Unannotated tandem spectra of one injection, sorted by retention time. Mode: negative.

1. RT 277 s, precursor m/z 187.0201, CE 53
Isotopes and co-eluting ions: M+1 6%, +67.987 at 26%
- (71.3765;100)
- (139.1975;96)
- (180.9311;96)
- (114.4549;89)
- (81.2937;77)
- (53.4456;71)
- (50.3130;62)

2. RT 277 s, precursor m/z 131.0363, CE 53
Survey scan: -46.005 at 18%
- (91.9922;100)
- (125.7986;39)
- (70.3292;38)
- (56.6188;30)

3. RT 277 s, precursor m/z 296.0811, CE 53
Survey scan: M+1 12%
- (91.9895;100)
- (128.8891;54)
- (107.9477;48)
- (81.8683;43)

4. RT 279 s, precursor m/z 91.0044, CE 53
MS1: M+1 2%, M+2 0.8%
- (69.9865;100)
- (78.0060;89)
- (57.5114;88)
- (73.9710;84)

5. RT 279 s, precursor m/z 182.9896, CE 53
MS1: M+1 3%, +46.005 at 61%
- (68.9959;100)
- (112.9872;26)

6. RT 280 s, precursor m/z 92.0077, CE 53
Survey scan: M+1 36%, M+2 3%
- (71.6917;100)
- (61.8990;100)
- (52.0669;91)
- (56.7033;90)
- (61.3089;89)

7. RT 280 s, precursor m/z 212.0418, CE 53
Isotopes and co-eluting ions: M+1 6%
- (61.9884;100)
- (91.9917;3)
- (193.7952;2)

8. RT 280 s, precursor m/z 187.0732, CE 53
- (58.0298;100)
- (125.0735;42)
- (67.8780;35)
- (74.5960;35)
- (58.6575;31)
- (55.9578;29)

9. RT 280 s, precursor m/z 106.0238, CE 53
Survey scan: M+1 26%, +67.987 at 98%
- (106.0240;100)
- (73.9966;37)
- (72.9936;24)
- (87.0721;21)
- (76.0127;20)
- (79.9518;19)

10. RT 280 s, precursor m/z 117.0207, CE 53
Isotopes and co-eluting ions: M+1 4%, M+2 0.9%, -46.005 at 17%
- (110.6248;100)
- (86.7118;100)
- (91.9907;92)
- (102.6328;89)
- (111.7826;88)
- (51.7782;87)
- (88.4653;85)
- (92.3253;83)
- (56.5595;75)

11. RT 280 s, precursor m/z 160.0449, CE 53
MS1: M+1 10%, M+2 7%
- (91.9918;100)
- (94.2281;49)
- (125.4006;48)
- (89.7965;47)
- (53.9718;46)
- (83.0066;43)
- (60.7414;42)
- (126.4652;42)
- (75.4221;42)

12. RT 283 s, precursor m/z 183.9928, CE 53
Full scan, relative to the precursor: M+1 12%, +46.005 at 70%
- (68.9958;100)
- (69.9992;57)
- (113.9902;17)
- (112.9874;9)
- (75.9220;6)
- (55.8940;5)
- (68.9347;4)

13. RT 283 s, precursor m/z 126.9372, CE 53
- (82.9466;100)
- (108.8385;9)
- (70.5102;9)
- (64.7985;9)
- (65.8985;8)
- (70.3647;8)
- (91.2147;8)

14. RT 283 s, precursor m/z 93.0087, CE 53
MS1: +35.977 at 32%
- (65.0148;100)
- (93.0107;94)
- (64.0070;29)
- (67.9855;22)

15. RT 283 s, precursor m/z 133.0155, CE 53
- (68.9959;100)
- (115.0053;25)
- (71.0138;15)
- (72.9933;8)

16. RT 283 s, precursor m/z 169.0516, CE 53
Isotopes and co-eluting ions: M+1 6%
- (91.9920;100)
- (83.0142;67)
- (85.0302;66)
- (65.0710;44)
- (52.9198;43)
- (65.9266;42)

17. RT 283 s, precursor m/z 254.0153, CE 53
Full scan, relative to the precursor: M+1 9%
- (61.9883;100)
- (104.0374;6)
- (137.1483;6)
- (84.5532;6)
- (59.6484;6)

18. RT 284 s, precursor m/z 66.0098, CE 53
- (66.0098;100)
- (54.8543;1)

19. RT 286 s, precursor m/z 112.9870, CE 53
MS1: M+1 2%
- (68.9959;100)
- (112.9871;4)
- (91.9904;3)

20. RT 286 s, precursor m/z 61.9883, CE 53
- (61.9884;100)

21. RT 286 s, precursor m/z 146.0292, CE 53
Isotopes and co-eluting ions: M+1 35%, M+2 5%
- (146.0293;100)
- (120.5954;62)
- (98.9240;57)
- (82.3353;54)
- (58.3228;54)
- (109.4660;52)
- (60.8689;51)
- (61.0338;50)
- (70.4341;48)
- (52.7514;46)
- (79.5525;45)
- (77.3042;45)
- (77.1998;45)
- (60.3609;43)

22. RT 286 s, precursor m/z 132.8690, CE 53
- (132.8690;100)
- (68.9959;82)
- (112.9872;25)
- (91.9918;19)
- (115.0051;18)
- (71.0141;16)
- (83.9940;8)
- (78.8860;8)

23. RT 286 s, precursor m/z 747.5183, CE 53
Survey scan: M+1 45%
- (78.9595;100)
- (747.5244;25)
- (281.2488;18)
- (152.9972;6)
- (621.8019;5)
- (610.7943;5)
- (544.0715;4)
- (96.9707;4)
- (131.0149;4)

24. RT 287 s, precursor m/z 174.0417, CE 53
- (88.0415;100)
- (71.0144;78)
- (91.9899;72)
- (58.0299;62)
- (72.0174;50)
- (166.8516;48)
- (76.9020;44)
- (67.0877;39)

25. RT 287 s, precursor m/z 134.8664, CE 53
- (92.0263;100)
- (65.0146;46)
- (66.0099;18)
- (134.8667;9)
- (106.0297;3)
- (133.0171;3)

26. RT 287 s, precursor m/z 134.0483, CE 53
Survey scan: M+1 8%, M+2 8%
- (134.0487;100)
- (107.0377;33)
- (109.0165;18)
- (62.1345;16)

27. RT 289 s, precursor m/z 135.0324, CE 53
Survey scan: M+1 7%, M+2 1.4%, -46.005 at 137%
- (92.0263;100)
- (135.0328;64)
- (65.0146;44)
- (66.0098;16)
- (106.0299;4)
- (89.0250;4)
- (133.0170;3)
- (99.9268;2)

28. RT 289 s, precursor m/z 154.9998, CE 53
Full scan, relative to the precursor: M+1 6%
- (55.0188;100)
- (154.9995;28)
- (83.0145;17)
- (135.8825;10)
- (60.0577;7)

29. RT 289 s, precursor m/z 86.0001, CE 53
- (86.0003;100)
- (56.4808;6)
- (51.1917;5)

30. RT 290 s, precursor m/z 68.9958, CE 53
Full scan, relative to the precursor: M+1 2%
- (63.1140;100)
- (66.2356;92)
- (62.9427;89)
- (60.3437;86)
- (65.8145;85)
- (57.2772;71)

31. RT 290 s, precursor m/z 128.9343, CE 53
- (84.9438;100)
- (96.1273;16)
- (71.0145;15)
- (72.9932;14)

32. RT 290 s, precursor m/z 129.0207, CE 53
- (84.9437;100)
- (91.9935;38)
- (91.9885;24)
- (109.1095;21)
- (72.9937;16)

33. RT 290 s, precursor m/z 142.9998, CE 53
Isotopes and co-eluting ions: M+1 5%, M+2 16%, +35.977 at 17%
- (91.9901;100)
- (124.6092;81)
- (105.7076;76)
- (76.3606;76)
- (76.7030;74)
- (62.8121;73)
- (66.8677;69)
- (62.3320;68)

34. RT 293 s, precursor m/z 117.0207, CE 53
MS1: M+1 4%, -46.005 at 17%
- (73.0297;100)
- (117.0208;28)
- (91.9895;15)
- (99.0098;7)
- (99.9267;5)

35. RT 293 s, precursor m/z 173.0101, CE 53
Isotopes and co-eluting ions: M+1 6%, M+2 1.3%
- (91.9918;100)
- (58.0297;64)
- (63.3478;43)
- (120.2084;42)
- (54.5681;36)

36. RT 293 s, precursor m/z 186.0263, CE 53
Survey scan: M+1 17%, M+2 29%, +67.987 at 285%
- (91.9930;100)
- (140.3299;91)
- (71.0712;76)
- (103.2032;70)

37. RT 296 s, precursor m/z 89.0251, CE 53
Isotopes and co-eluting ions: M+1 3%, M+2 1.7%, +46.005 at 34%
- (89.0252;100)
- (71.0139;3)
- (87.0096;2)

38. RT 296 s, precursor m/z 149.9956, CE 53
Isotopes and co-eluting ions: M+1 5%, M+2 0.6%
- (149.9959;100)
- (106.0059;65)
- (91.9908;56)
- (130.8634;30)
- (110.8786;29)
- (79.9579;26)

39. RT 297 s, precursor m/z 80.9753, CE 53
- (67.9578;100)
- (73.7125;98)
- (64.3645;92)
- (50.8860;87)

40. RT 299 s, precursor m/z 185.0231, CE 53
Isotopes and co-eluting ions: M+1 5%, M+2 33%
- (68.9959;100)
- (91.9942;29)
- (91.9890;28)
- (116.8601;27)

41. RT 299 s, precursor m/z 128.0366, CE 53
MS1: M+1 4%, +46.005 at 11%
- (128.0370;100)
- (96.9953;21)
- (57.5086;18)
- (80.1205;18)
- (76.4483;17)
- (62.5898;17)
- (76.1577;16)

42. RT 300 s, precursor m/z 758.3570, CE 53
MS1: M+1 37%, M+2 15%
- (79.9578;100)
- (514.2847;58)
- (80.9656;16)
- (106.9820;9)
- (124.0093;3)
- (514.2072;2)

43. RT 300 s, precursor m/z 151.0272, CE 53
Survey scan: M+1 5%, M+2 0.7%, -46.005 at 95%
- (109.0252;100)
- (108.0224;43)
- (67.0022;37)
- (99.0341;36)

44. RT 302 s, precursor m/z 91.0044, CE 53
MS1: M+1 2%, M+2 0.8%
- (65.5104;100)
- (67.0972;86)

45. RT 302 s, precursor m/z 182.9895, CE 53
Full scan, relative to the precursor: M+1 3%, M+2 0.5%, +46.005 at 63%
- (68.9959;100)
- (112.9871;25)

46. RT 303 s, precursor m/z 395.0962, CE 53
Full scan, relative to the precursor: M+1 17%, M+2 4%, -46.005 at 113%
- (151.0276;100)
- (108.0217;78)
- (65.9986;16)
- (126.0324;11)
- (245.2660;5)
- (59.0659;3)
- (65.0006;3)
- (54.9866;3)

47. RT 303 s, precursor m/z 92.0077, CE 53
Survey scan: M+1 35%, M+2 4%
- (51.7028;100)
- (71.0873;100)
- (54.2734;86)

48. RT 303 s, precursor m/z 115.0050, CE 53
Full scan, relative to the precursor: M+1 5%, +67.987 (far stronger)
- (71.0139;100)
- (91.9909;39)
- (84.9090;34)
- (79.1082;31)
- (53.9074;29)

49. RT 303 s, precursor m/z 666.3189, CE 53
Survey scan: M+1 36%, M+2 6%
- (79.9579;100)
- (514.2849;65)
- (80.9657;15)
- (106.9823;9)
- (91.9925;7)
- (124.0087;3)
- (666.3120;3)

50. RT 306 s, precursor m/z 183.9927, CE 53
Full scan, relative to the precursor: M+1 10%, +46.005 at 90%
- (68.9958;100)
- (69.9992;49)
- (113.9904;23)
- (112.9871;16)
- (177.9323;7)
- (91.9916;7)
- (144.8809;6)
- (87.0881;6)
- (105.1346;6)

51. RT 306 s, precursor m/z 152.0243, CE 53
- (109.0251;100)
- (108.0218;43)
- (67.0020;21)
- (65.9987;20)
- (109.0186;18)
- (127.0361;15)
- (91.9901;10)
- (126.0331;6)

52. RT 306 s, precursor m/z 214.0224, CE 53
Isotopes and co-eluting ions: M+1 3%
- (61.9884;100)
- (108.0217;15)
- (91.9924;12)
- (151.0280;12)
- (91.9875;7)
- (208.1727;7)
- (86.8929;6)
- (73.9871;5)

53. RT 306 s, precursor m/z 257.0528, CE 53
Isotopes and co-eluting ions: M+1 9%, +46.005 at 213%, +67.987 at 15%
- (91.9923;100)
- (151.0282;69)
- (108.0219;60)
- (105.0210;22)
- (126.0329;16)
- (168.9316;13)

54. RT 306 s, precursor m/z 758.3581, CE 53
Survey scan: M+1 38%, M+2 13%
- (79.9577;100)
- (515.2881;37)
- (514.2838;17)
- (80.9654;14)
- (106.9820;9)
- (124.0086;5)
- (710.0356;3)
- (515.3643;2)

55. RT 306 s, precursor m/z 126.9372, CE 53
- (82.9466;100)
- (91.9929;60)
- (112.5683;27)
- (72.3154;26)
- (88.7977;25)
- (70.2794;25)
- (71.1314;23)
- (57.3743;22)

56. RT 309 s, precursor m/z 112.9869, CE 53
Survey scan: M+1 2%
- (68.9960;100)
- (112.9872;3)

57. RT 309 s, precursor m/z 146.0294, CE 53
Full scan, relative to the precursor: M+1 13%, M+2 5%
- (58.9961;100)
- (86.2060;66)
- (89.7029;61)
- (57.8187;61)
- (130.2164;60)
- (74.1893;51)
- (137.7782;51)
- (57.8113;50)

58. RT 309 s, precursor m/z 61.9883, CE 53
- (61.9884;100)

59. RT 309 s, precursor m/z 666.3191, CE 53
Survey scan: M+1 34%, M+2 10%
- (79.9578;100)
- (515.2885;55)
- (514.2856;17)
- (80.9658;13)
- (106.9822;12)
- (124.0094;5)

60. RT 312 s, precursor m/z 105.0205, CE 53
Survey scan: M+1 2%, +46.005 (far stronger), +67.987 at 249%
- (105.0206;100)
- (72.9934;35)
- (75.0090;24)
- (59.0139;14)
- (91.9909;8)

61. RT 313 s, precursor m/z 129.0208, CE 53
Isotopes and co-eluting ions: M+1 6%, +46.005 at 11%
- (85.0302;100)
- (84.9434;32)
- (117.0413;26)
- (97.0380;22)
- (105.8601;20)

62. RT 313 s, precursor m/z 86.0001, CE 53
- (86.0003;100)
- (51.1641;8)
- (53.1943;7)
- (53.7364;7)

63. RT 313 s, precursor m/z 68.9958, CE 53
- (51.6241;100)
- (59.7380;91)
- (62.0657;90)
- (55.0657;90)
- (54.7123;85)
- (65.7675;85)
- (66.6035;85)
- (58.5498;81)

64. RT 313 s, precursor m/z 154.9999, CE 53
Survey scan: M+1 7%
- (55.0188;100)
- (155.0005;29)
- (75.0821;26)
- (67.9478;25)

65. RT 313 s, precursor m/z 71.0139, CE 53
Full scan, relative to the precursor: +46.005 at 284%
- (71.0141;100)
- (65.7910;62)

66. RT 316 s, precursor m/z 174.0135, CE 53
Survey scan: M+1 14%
- (82.7139;100)
- (105.8533;91)
- (75.6489;86)
- (74.3458;81)
- (51.0348;78)
- (59.4000;78)
- (52.8748;75)

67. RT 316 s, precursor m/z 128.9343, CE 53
- (85.0302;100)
- (84.9439;81)
- (91.9900;47)
- (121.0844;28)
- (104.0516;27)

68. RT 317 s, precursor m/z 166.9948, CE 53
- (68.9962;100)
- (59.8583;28)
- (147.0809;25)
- (55.1247;21)
- (65.3544;21)
- (55.7132;20)
- (62.2951;20)

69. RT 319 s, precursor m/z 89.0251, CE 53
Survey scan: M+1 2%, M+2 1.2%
- (89.0251;100)
- (71.0138;2)
- (74.7597;2)
- (84.1694;2)
- (82.5755;1)
- (62.2284;1)

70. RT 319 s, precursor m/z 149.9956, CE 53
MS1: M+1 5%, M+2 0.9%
- (149.9957;100)
- (106.0059;86)
- (91.9921;78)
- (65.6482;33)
- (102.6334;31)
- (84.7780;29)
- (77.4177;27)
- (52.1201;25)

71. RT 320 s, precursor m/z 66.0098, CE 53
- (66.0099;100)
- (50.3184;1)

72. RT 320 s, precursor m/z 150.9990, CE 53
- (108.0216;100)
- (65.9985;19)
- (126.0323;13)
- (133.0170;2)
- (110.9225;2)

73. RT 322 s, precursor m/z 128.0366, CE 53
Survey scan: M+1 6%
- (128.0368;100)
- (91.9921;19)
- (86.9187;14)
- (125.8697;12)

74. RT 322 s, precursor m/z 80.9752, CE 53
- (70.8093;100)
- (55.0266;98)
- (50.6428;85)
- (77.4410;83)
- (54.6187;81)

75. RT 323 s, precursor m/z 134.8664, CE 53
- (92.0261;100)
- (134.8669;88)
- (65.0145;46)
- (91.9910;26)
- (117.0098;24)
- (89.0250;22)
- (71.0141;19)
- (66.0099;17)
- (115.0056;13)
- (55.0127;13)

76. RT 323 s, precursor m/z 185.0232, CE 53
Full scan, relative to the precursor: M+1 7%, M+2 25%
- (68.9962;100)
- (91.9898;42)
- (159.8248;34)
- (52.9910;27)

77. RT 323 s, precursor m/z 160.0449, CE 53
- (91.9905;100)
- (55.0301;50)
- (140.0791;48)
- (72.4509;48)
- (59.1265;46)
- (50.2403;46)

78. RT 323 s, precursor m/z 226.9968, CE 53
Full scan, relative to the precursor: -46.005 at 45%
- (215.1284;100)
- (69.5944;98)
- (190.6584;97)
- (127.1740;89)
- (65.6684;80)
- (60.2245;80)
- (53.4173;72)
- (59.8060;68)

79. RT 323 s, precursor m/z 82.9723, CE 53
- (66.6931;100)
- (72.5323;69)

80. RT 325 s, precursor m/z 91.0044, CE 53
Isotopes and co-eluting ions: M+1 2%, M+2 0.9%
- (71.5014;100)
- (77.2629;95)
- (82.9771;81)

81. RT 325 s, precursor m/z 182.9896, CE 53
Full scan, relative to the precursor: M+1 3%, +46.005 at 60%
- (68.9958;100)
- (112.9871;24)

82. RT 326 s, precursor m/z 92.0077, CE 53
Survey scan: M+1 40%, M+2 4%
- (83.9198;100)
- (79.0881;100)
- (61.9635;89)
- (69.8782;83)
- (53.0207;80)
- (55.9321;79)
- (66.0592;73)

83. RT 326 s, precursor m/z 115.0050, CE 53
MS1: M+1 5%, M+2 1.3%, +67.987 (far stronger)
- (91.9897;100)
- (71.0139;88)
- (82.8640;65)
- (77.1367;58)

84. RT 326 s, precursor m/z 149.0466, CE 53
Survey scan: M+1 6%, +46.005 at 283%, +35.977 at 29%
- (59.0139;100)
- (83.7171;47)
- (86.4939;44)
- (75.1133;43)
- (51.2074;36)

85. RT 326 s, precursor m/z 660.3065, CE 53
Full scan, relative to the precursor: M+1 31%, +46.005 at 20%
- (79.9578;100)
- (514.2830;71)
- (80.9657;15)
- (106.9822;13)
- (91.9911;9)
- (204.9906;8)
- (465.1492;7)
- (117.8872;6)

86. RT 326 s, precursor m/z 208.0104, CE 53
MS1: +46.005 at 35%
- (61.9886;100)
- (91.9901;70)
- (76.2952;60)
- (62.8560;54)
- (128.5005;53)
- (146.3330;53)
- (156.0486;53)
- (97.8361;48)
- (59.4683;44)
- (53.5606;43)
- (66.8242;41)

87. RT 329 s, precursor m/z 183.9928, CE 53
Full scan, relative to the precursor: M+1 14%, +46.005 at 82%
- (68.9959;100)
- (69.9993;56)
- (113.9907;19)
- (112.9872;8)
- (111.9776;7)
- (162.0542;7)
- (91.9929;7)
- (160.1261;6)

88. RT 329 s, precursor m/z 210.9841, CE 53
- (113.5112;100)
- (55.1130;94)
- (83.9968;80)
- (131.2899;78)
- (69.2241;72)

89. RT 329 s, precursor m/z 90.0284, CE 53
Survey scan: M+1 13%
- (90.0286;100)
- (87.2468;84)
- (56.4310;63)

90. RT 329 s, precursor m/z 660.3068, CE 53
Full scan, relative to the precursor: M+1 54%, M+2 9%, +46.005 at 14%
- (79.9579;100)
- (515.2861;52)
- (80.9657;12)
- (287.2864;12)
- (91.9937;11)
- (618.0311;11)
- (372.1857;11)
- (91.9889;10)
- (193.1826;10)
- (95.9828;9)
- (248.2936;9)

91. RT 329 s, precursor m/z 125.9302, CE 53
- (91.9897;100)
- (77.0583;76)
- (99.4372;67)
- (71.8479;63)

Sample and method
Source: Mus musculus
Instrument: Thermo Q Exactive Orbitrap
Material: duodenum intestinal content
Treatment: vehicle (saline)
Time: 4 h after injection
Sample: sample source: Intestinal content; treatment group: Vehicle
Dataset: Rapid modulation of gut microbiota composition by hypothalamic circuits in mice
